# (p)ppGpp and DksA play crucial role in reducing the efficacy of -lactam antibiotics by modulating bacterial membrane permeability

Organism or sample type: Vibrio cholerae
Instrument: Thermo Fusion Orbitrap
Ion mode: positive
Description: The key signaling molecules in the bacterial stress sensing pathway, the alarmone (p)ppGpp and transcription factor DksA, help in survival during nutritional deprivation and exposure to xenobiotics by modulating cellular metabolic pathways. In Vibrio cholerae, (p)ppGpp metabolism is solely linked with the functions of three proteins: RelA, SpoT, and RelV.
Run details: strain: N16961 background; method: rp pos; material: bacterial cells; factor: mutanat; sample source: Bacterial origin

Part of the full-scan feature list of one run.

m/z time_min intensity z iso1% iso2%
78.9972 2.70 2.8e3 - - -
136.9532 2.73 1.5e4 - - -
239.2370 2.73 7.7e3 - - -
145.0347 2.73 4.9e3 - - -
229.1799 2.73 4.9e3 - - -
143.0340 2.73 3.1e3 - - -
164.1363 2.73 2.9e3 - - -
247.2058 2.73 2.5e3 - - -
234.9518 2.76 5.6e3 - - -
107.9669 2.76 4.7e3 - - -
177.1275 2.76 3.2e3 - - -
595.1548 2.76 3.2e3 - - -
174.1278 2.76 3.1e3 - - -
86.9929 2.79 1.5e4 - - -
163.9403 2.79 8.4e3 - - -
165.1274 2.79 6.7e3 - - -
97.0077 2.79 5.3e3 - - -
306.2428 2.79 5.2e3 - - -
205.1224 2.79 4.9e3 - - -
316.1333 2.79 4.7e3 - - -
146.9740 2.79 4.4e3 - - -
112.0758 2.79 3.4e3 - - -
117.1023 2.79 3.4e3 - - -
185.1649 2.82 1.1e4 - - -
594.1583 2.82 4.6e3 - - -
257.2112 2.82 4.2e3 - - -
91.0544 2.82 4.1e3 - - -
163.0754 2.82 3.8e3 - - -
222.1126 2.82 3.7e3 - - -
158.1257 2.82 3.4e3 - - -
151.0089 2.82 3.3e3 - - -
118.9427 2.85 3.1e4 - - -
179.1066 2.85 5.7e3 - - -
142.1672 2.85 4.8e3 - - -
236.1727 2.85 4.7e3 - - -
158.0812 2.85 4.6e3 - - -
72.0890 2.85 3.2e3 - - -
176.0376 2.88 1.6e4 - - -
299.2581 2.88 1.3e4 - - -
636.1450 2.88 5.7e3 - - -
